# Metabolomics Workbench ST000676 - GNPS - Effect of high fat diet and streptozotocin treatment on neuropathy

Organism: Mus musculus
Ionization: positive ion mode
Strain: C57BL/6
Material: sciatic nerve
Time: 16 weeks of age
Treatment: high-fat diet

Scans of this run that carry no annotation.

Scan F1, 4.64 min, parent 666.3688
strong (>30%): 666.366 621.309
medium (5-30%): 565.243 509.183
weak (<5%): 453.121 433.152 335.175 279.115 271.203

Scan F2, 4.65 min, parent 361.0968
strong (>30%): 361.097 301.141
medium (5-30%): 305.126 305.028 279.111 241.059 240.990 228.999 223.049 205.040 164.078 163.072 159.083 147.020 91.052
weak (<5%): 331.078 279.127 215.138 198.958 175.037 149.039 81.069

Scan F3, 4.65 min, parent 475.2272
strong (>30%): 475.225 419.164
medium (5-30%): 418.162 417.158 363.101 147.019
weak (<5%): 363.203 362.094 361.101 335.176 307.039 306.038 305.034 271.204 230.011 228.998 210.989 165.030 149.028 148.119 148.023 147.117

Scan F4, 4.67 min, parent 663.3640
strong (>30%): 663.368
medium (5-30%): 622.328 622.305 621.319 605.314 565.252 509.186
weak (<5%): 621.278 603.374 603.132 566.222 551.334 510.179 509.164 454.134 453.145 279.108 272.206 223.068 223.051 184.075 59.064

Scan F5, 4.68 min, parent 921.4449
strong (>30%): 921.441 643.291
medium (5-30%): 301.141

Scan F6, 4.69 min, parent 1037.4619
strong (>30%): 1037.457 621.304
medium (5-30%): 565.245 509.197 509.178 417.163 417.143
weak (<5%): 1007.448 977.646 975.222 933.234 646.287 645.304 644.313 643.283 622.332 414.278 413.263 335.183 279.107 271.214

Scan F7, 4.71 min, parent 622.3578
strong (>30%): 566.251 510.189 509.185 454.128
medium (5-30%): 565.248 453.122 434.157 433.153 398.063 397.058 336.181 335.178 280.118 279.115 272.210 271.205 224.055 223.052 215.142
weak (<5%): 620.330 241.062 216.146

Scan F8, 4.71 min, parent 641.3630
strong (>30%): 624.319
medium (5-30%): 623.313 568.256 567.255 512.194 511.192
weak (<5%): 510.188 456.132 455.130 454.128 338.186 337.184 336.181 335.176 281.120 280.117 272.210 224.054 223.052

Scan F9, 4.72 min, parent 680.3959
strong (>30%): 621.310 59.063
medium (5-30%): 622.311 565.247 509.183
weak (<5%): 678.197 566.252 510.189 453.122 335.178 279.114 271.203 223.053 60.083 60.065

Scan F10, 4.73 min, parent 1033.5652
strong (>30%): 1033.567 643.293 413.267

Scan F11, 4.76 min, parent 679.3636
strong (>30%): 679.361
medium (5-30%): 621.309 59.063
weak (<5%): 677.197 565.247 509.186 453.122 335.176

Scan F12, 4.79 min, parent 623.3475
strong (>30%): 567.254 511.192 510.189
medium (5-30%): 566.251 509.186 455.127 454.126 453.122 435.160 337.183 336.180 335.177 281.121 280.118 279.114 273.212 272.209 271.205 224.055 223.052
weak (<5%): 434.159 225.058

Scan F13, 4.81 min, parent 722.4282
strong (>30%): 722.426 621.310
medium (5-30%): 102.128
weak (<5%): 720.126 565.247 509.185 335.177 101.108

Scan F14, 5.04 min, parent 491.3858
strong (>30%): 491.387
medium (5-30%): 101.111 59.063
weak (<5%): 474.300 473.435 431.241 403.344 362.162 123.046 101.072 100.116 100.111 59.088

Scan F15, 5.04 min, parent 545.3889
strong (>30%): 545.388
medium (5-30%): 485.349
weak (<5%): 414.265

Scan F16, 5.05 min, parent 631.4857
strong (>30%): 572.398 572.370
medium (5-30%): 443.371 443.355 426.407 426.389 306.294 146.987
weak (<5%): 59.064

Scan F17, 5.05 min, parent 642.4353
strong (>30%): 642.441 625.410
medium (5-30%): 625.463 625.340 385.288 105.069
weak (<5%): 624.356 505.364 505.337 309.243 119.085

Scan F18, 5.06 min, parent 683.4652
strong (>30%): 623.308 494.393
medium (5-30%): 642.305 642.273 623.342 621.321 566.247 510.192 301.140 59.063
weak (<5%): 384.259

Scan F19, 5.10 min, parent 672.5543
strong (>30%): 655.447 521.379
medium (5-30%): 670.414 655.474 613.374 520.372 520.358 503.355 502.361 432.306 387.295 386.300 385.299 240.244 239.244 119.084
weak (<5%): 519.382 503.380 502.379 387.313 385.319 120.091

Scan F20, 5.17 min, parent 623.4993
strong (>30%): 623.499
medium (5-30%): 606.423 606.312
weak (<5%): 567.271 567.250 550.249 525.381 511.189 510.194 494.191 472.351 455.154 120.089 119.085

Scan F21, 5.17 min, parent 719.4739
strong (>30%): 719.473 702.447 219.173
medium (5-30%): 646.385 604.536 496.278 441.296 184.072
weak (<5%): 702.528 701.525 674.558 661.199 621.459 616.414 578.527 578.502 301.137 186.078 185.076 163.113

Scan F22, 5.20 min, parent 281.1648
strong (>30%): 151.028 150.026 149.022
medium (5-30%): 281.166 207.091 206.088
weak (<5%): 263.247 205.087 123.035 122.033 121.028

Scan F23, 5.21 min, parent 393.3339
strong (>30%): 151.027 150.026 149.022
medium (5-30%): 281.165 280.158 169.037 168.037 167.034
weak (<5%): 375.366 356.929 280.173 279.170 263.158 262.161 122.031 121.031 114.139 113.133 72.088 71.085 58.078 57.073

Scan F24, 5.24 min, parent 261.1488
strong (>30%): 242.979 178.095 160.035 160.002 158.993 141.008 99.978 98.976
medium (5-30%): 201.056 201.023 159.031 142.089 140.013

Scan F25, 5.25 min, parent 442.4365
strong (>30%): 442.437 59.063
medium (5-30%): 425.415 425.395 425.359 425.309 407.413 407.323 393.364 365.373 271.152 102.128
weak (<5%): 425.340 375.343 88.110

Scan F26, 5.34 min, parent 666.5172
strong (>30%): 621.343 608.465
medium (5-30%): 666.523 184.071
weak (<5%): 649.346 590.453 509.188 415.175 104.107

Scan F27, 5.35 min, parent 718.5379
strong (>30%): 718.545 603.538
medium (5-30%): 701.498 700.519 659.385 575.512 575.485 339.288 282.280 184.074
weak (<5%): 701.573 701.532 700.547 577.543 574.498 521.489 337.273 313.279 308.297 285.237 185.073 88.112

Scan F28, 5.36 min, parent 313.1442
strong (>30%): 313.144 205.086 149.024 91.056
medium (5-30%): 239.067
weak (<5%): 296.219 296.197 296.156 278.217 253.155 212.131 147.085 121.032 85.101 71.086 65.040 59.066

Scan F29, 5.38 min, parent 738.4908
strong (>30%): 738.487 680.515
medium (5-30%): 679.511 184.073
weak (<5%): 725.544 724.583 721.565 685.245 679.432 664.443 623.529 621.347 597.519 597.482 549.483 186.077 185.090 185.074 118.124 118.044 88.112 86.072

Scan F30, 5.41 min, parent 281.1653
strong (>30%): 151.028 150.027 149.022
medium (5-30%): 281.166 207.092 206.086
weak (<5%): 205.086 198.125 123.033 122.030 121.026

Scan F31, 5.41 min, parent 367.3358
strong (>30%): 88.113
medium (5-30%): 350.355 322.311 89.116
weak (<5%): 332.343 325.301 309.162 280.115 215.183 213.163 205.196 201.171 175.145 173.136 163.147 161.133 159.118 147.118 135.115 111.119 89.074 88.079

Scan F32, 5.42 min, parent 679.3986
strong (>30%): 184.073
medium (5-30%): 185.077 59.063
weak (<5%): 677.363 677.334 621.352 125.000

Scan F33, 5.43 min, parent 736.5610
strong (>30%): 678.504
medium (5-30%): 595.468 184.073
weak (<5%): 309.244

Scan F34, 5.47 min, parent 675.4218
strong (>30%): 675.422
medium (5-30%): 657.535 184.072
weak (<5%): 657.592 617.206 577.522 577.493 494.484 475.477 266.275 265.273 264.266

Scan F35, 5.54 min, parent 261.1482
strong (>30%): 141.001 99.978 98.978
medium (5-30%): 201.061 200.021 159.034 140.013 140.001 123.077
weak (<5%): 131.083

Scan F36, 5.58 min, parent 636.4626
strong (>30%): 636.462 619.431
medium (5-30%): 499.337 119.085
weak (<5%): 618.476 485.345 358.129 349.268 331.259 321.295 211.138 133.064

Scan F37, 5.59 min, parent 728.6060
strong (>30%): 710.591 548.539 184.073
medium (5-30%): 669.441 599.501 566.552 530.526 264.269 219.174
weak (<5%): 545.449 339.289

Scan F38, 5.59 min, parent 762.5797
strong (>30%): 762.583 704.523 621.488
medium (5-30%): 577.510 184.072
weak (<5%): 745.564 745.551 576.525 575.505 335.260 185.079

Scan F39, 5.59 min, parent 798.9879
strong (>30%): 613.518 391.285
medium (5-30%): 798.985 741.515 739.516 739.489 683.635 657.573 619.529 615.504 614.521 601.512 361.291 337.273 219.171 184.073 149.023
weak (<5%): 683.606 167.028

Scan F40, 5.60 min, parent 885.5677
strong (>30%): 700.537
medium (5-30%): 699.533
weak (<5%): 825.476 787.615 699.578 219.174 102.128

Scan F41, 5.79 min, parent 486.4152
strong (>30%): 486.419 469.385 253.291
medium (5-30%): 353.307 199.096 101.023 57.071
weak (<5%): 469.462 353.333 197.235 197.225 183.212 174.151 169.192 155.183 141.161 127.151 113.134 99.116 99.083 85.103 71.088

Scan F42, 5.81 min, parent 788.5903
strong (>30%): 603.534
medium (5-30%): 730.538
weak (<5%): 647.500 352.285 339.288 265.254 184.073

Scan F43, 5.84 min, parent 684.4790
strong (>30%): 667.459
medium (5-30%): 119.084
weak (<5%): 643.314 643.266 624.305 547.345 543.479 533.384 429.091 399.306 355.075 184.073 129.057

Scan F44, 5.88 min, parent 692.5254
strong (>30%): 692.523
medium (5-30%): 495.437 285.242 184.073
weak (<5%): 675.524 577.519 549.483 513.448 414.269 413.264 313.272 257.211 185.076

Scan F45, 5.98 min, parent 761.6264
strong (>30%): 703.573 184.073
medium (5-30%): 620.530
weak (<5%): 576.506 185.075

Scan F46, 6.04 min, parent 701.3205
strong (>30%): 683.563 521.510 264.270 184.074
medium (5-30%): 682.554 603.528 575.511 520.508 503.505 502.487 265.272
weak (<5%): 660.292 603.542 560.470 539.514 521.554 520.486 491.499 389.275 388.262 283.278 282.274

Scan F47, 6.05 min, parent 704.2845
strong (>30%): 184.073
medium (5-30%): 686.566 185.076
weak (<5%): 702.333 685.564 125.000 86.097

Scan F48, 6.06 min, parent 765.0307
strong (>30%): 624.506 623.502
medium (5-30%): 707.538 706.537 337.274
weak (<5%): 765.029 603.530 579.525 338.277 330.280 203.179 184.073

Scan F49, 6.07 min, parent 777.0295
strong (>30%): 592.537 591.534
medium (5-30%): 777.033 184.073
weak (<5%): 636.508 635.501 627.536 352.284

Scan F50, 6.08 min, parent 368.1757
strong (>30%): 323.310 201.170 102.093
medium (5-30%): 201.158 95.090

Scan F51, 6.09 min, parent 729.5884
strong (>30%): 729.583 184.073
medium (5-30%): 711.579 670.452 546.459
weak (<5%): 727.258 669.445 545.456 524.475 523.472 146.982 125.000 86.098

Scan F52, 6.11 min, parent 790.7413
strong (>30%): 605.541
medium (5-30%): 732.552 649.522 604.536 603.533 404.389 369.351 184.073
weak (<5%): 707.541

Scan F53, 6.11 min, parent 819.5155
strong (>30%): 761.595 761.563 603.544 603.523 185.079 184.073
medium (5-30%): 817.028 816.947 802.574 802.527 801.633 760.606 706.542 706.517 634.574 630.587 630.565 629.547 480.302 478.322 385.267 312.252

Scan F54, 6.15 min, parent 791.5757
strong (>30%): 733.554 650.522 606.543
medium (5-30%): 732.551 649.517 605.541 604.535 184.073
weak (<5%): 789.023 708.543 706.524 648.454 604.570 603.537 592.529 405.389 404.391 370.362 369.357 352.275 340.288 185.077

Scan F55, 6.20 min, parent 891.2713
strong (>30%): 874.589 706.585 705.582 614.559 613.555
medium (5-30%): 891.280 873.584 833.587
weak (<5%): 832.593 832.572 806.559 752.025 703.343 339.288 184.071 59.062

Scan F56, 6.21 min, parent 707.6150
strong (>30%): 185.075 184.073
medium (5-30%): 705.285
weak (<5%): 186.077 124.999 86.097

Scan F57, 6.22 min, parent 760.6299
strong (>30%): 581.548 563.538 313.273 184.073
medium (5-30%): 619.529 575.500 339.290
weak (<5%): 758.155 743.592 603.534 185.077

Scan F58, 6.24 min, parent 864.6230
strong (>30%): 806.567
medium (5-30%): 679.564 184.072
weak (<5%): 766.647 723.532

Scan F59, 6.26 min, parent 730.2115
strong (>30%): 184.072
medium (5-30%): 308.294 185.075
weak (<5%): 728.257 727.565 712.594 712.564 706.529 705.578 589.531 589.508 588.526 588.494 567.546 339.290 310.308 125.000 86.096

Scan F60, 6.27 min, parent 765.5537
strong (>30%): 624.505
medium (5-30%): 623.502
weak (<5%): 707.543 580.534
